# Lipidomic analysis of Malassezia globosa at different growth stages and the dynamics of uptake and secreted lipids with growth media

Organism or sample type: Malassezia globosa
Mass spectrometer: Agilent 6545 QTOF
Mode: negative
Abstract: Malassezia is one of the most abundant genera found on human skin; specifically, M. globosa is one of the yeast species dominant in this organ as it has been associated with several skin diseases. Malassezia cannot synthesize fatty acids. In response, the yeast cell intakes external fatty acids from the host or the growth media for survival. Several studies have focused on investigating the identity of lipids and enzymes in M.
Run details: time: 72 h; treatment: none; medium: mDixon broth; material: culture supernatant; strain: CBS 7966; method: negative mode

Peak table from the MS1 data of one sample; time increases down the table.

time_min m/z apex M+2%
18.56 193.012 9.8e2 -
18.58 175.021 1.3e3 -
18.59 201.022 1.3e3 -
18.59 109.041 9.0e2 -
18.59 472.315 1.3e3 -
18.59 502.324 1.0e3 -
18.60 177.016 9.4e2 -
18.61 105.017 1.5e3 -
18.62 501.326 1.1e3 -
18.63 146.012 1.8e3 -
18.63 503.322 1.4e3 -
18.64 148.008 1.5e3 -
18.64 490.318 1.2e3 -
18.64 501.308 1.1e3 -
18.64 219.029 1.6e3 -
18.64 132.867 1.5e3 -
18.65 461.330 1.3e3 -
18.65 247.024 1.2e3 -
18.65 177.002 1.3e3 -
18.65 128.002 1.2e3 -
18.66 132.013 1.9e3 -
18.67 248.024 1.5e3 -
18.67 129.021 1.4e3 -
18.68 145.049 1.3e3 -
18.68 176.020 9.8e2 -
18.69 173.007 9.6e2 -
18.70 313.080 9.3e2 -
18.70 174.025 1.1e3 -
18.71 461.330 1.1e3 -
18.75 607.460 9.7e2 -
18.76 340.204 1.0e3 -
18.76 186.007 1.6e3 -
18.76 755.627 1.2e3 -
18.77 218.052 9.7e2 -
18.78 1176.783 9.7e2 -
18.78 177.002 9.1e2 -
18.78 1376.323 1.8e3 -
18.78 204.997 1.1e3 -
18.79 713.622 1.1e3 -
18.79 559.311 9.0e2 -
18.80 543.318 1.2e3 -
18.80 443.351 2.1e3 -
18.80 445.319 1.8e3 -
18.80 1375.321 1.3e3 -
18.81 187.004 2.1e3 -
18.81 102.005 1.3e3 -
18.81 219.030 9.5e2 -
18.83 118.996 1.3e3 -
18.83 1027.869 1.2e3 -
18.85 444.353 9.7e2 -
18.85 290.017 9.2e2 -
18.85 1348.274 1.1e3 -
18.86 239.060 1.6e3 -
18.86 1231.276 1.1e3 -
18.87 1346.276 1.6e3 -
18.87 474.313 9.8e2 -
18.88 297.048 1.0e3 -
18.88 452.296 1.5e3 -
18.88 248.971 1.2e3 -
18.88 149.004 1.0e3 -
18.88 118.001 9.4e2 -
18.89 1345.273 1.7e3 -
18.91 559.325 1.1e3 -
18.93 1028.872 9.0e2 -
18.93 297.154 1.0e3 -
18.95 461.330 1.2e3 -
18.97 249.023 1.2e3 -
18.98 415.321 1.5e3 -
19.00 381.234 1.2e3 -
19.00 128.002 1.4e3 -
19.00 206.014 1.2e3 -
19.01 559.332 1.0e3 -
19.02 186.956 1.2e3 -
19.03 457.299 1.3e3 -
19.05 1219.136 9.6e2 -
19.05 1217.136 8.9e2 -
19.05 116.929 1.5e3 -
19.05 284.268 1.4e3 -
19.05 1036.994 9.4e2 -
19.06 168.836 9.1e2 -
19.07 1218.136 1.1e3 -
19.07 174.025 9.2e2 -
19.07 220.027 9.5e2 -
19.08 129.021 1.4e3 -
19.10 148.008 9.7e2 -
19.11 177.017 1.0e3 -
19.12 149.004 1.4e3 -
19.12 134.895 1.3e3 -
19.13 680.623 1.5e3 -
19.14 247.024 9.4e2 -
19.14 161.004 9.0e2 -
19.15 193.011 1.3e3 -
19.15 218.052 1.0e3 -
19.17 312.174 9.6e2 -
19.18 513.329 1.7e3 -
19.18 1310.124 1.3e3 -
19.18 257.937 1.0e3 -
19.18 175.874 9.0e2 -
19.19 154.974 9.2e2 -
19.20 255.234 1.1e3 -
19.21 461.330 1.4e3 -
19.21 1311.128 1.3e3 -
19.22 309.175 1.2e3 -
19.22 1538.358 9.8e2 -
19.23 223.029 2.1e3 -
19.23 240.061 1.3e3 -
19.23 313.080 2.1e3 -
19.24 156.014 1.3e3 -
19.24 1539.357 1.2e3 66
19.25 501.308 1.0e3 -
19.25 249.021 9.5e2 -
19.25 192.015 9.5e2 -
19.26 119.026 1.0e3 -
19.27 205.053 1.1e3 -
19.27 414.328 9.7e2 -
19.31 475.310 9.5e2 -
19.31 175.021 9.1e2 -
19.31 234.026 1.2e3 -
19.32 233.009 1.9e3 -
19.33 461.330 1.6e3 -
19.34 104.997 2.2e3 -
19.34 112.007 1.3e3 -
19.35 191.016 2.2e3 -
19.35 502.324 1.1e3 -
19.35 500.310 9.5e2 -
19.37 148.007 1.1e3 -
19.37 474.313 1.0e3 -
19.38 218.929 1.6e3 -
19.38 190.019 1.5e3 -
19.38 503.322 1.2e3 -
19.38 116.025 9.6e2 -
19.39 1159.168 1.0e3 -
19.39 220.027 9.9e2 -
19.40 1157.169 8.9e2 -
19.41 1158.169 1.0e3 -
19.41 133.009 1.9e3 -
19.41 413.308 1.0e3 -
19.41 1160.168 9.6e2 -
19.42 593.132 1.0e3 -
19.42 205.051 1.0e3 -
19.43 232.012 1.4e3 -
19.43 161.005 1.1e3 -
19.43 192.015 9.1e2 -
19.43 982.990 1.5e3 -
19.43 557.370 9.8e2 -
19.44 418.326 1.4e3 -
19.47 501.324 1.0e3 -
19.48 416.326 1.6e3 -
19.49 428.307 1.0e3 -
19.49 425.259 9.2e2 -
19.51 811.579 1.0e3 -
19.51 139.007 1.8e3 -
19.51 163.004 1.1e3 -
19.51 142.925 9.4e2 -
19.52 784.568 1.9e3 -
19.52 186.956 1.1e3 -
19.53 559.328 1.3e3 -
19.54 172.830 1.0e3 -
19.54 712.580 9.6e2 -
19.54 457.297 9.4e2 -
19.55 313.079 1.1e3 -
19.55 174.024 9.7e2 -
19.56 557.369 9.2e2 -
19.57 429.304 1.6e3 -
19.57 132.013 1.6e3 -
19.57 170.833 1.4e3 -
19.57 247.061 1.2e3 -
19.57 249.022 9.7e2 -
19.58 248.971 1.4e3 -
19.58 558.332 1.1e3 -
19.59 769.622 9.3e2 -
19.59 513.330 1.5e3 -
19.59 490.318 1.1e3 -
19.59 381.233 9.9e2 -
19.61 461.331 1.1e3 -
19.61 201.021 1.3e3 -
19.61 218.032 1.1e3 -
19.63 517.321 2.0e3 -
19.63 206.014 1.0e3 -
19.63 309.175 9.3e2 -
19.64 207.010 1.2e3 -
19.66 265.149 1.7e3 -
19.67 219.029 1.1e3 -
19.68 297.048 1.1e3 -
19.69 457.300 1.3e3 -
19.69 1305.297 1.1e3 101
19.70 446.320 1.1e3 -
19.70 1419.293 1.8e3 109
19.71 232.013 1.6e3 -
19.71 219.049 1.4e3 -
19.72 186.007 2.3e3 -
19.72 204.997 1.9e3 -
19.72 447.314 1.1e3 -
19.72 542.322 9.2e2 -
19.72 204.000 1.1e3 -
19.72 709.651 1.0e3 -
19.72 290.054 9.3e2 -
19.73 218.052 9.6e2 -
19.73 261.004 1.1e3 -
19.74 543.317 1.2e3 -
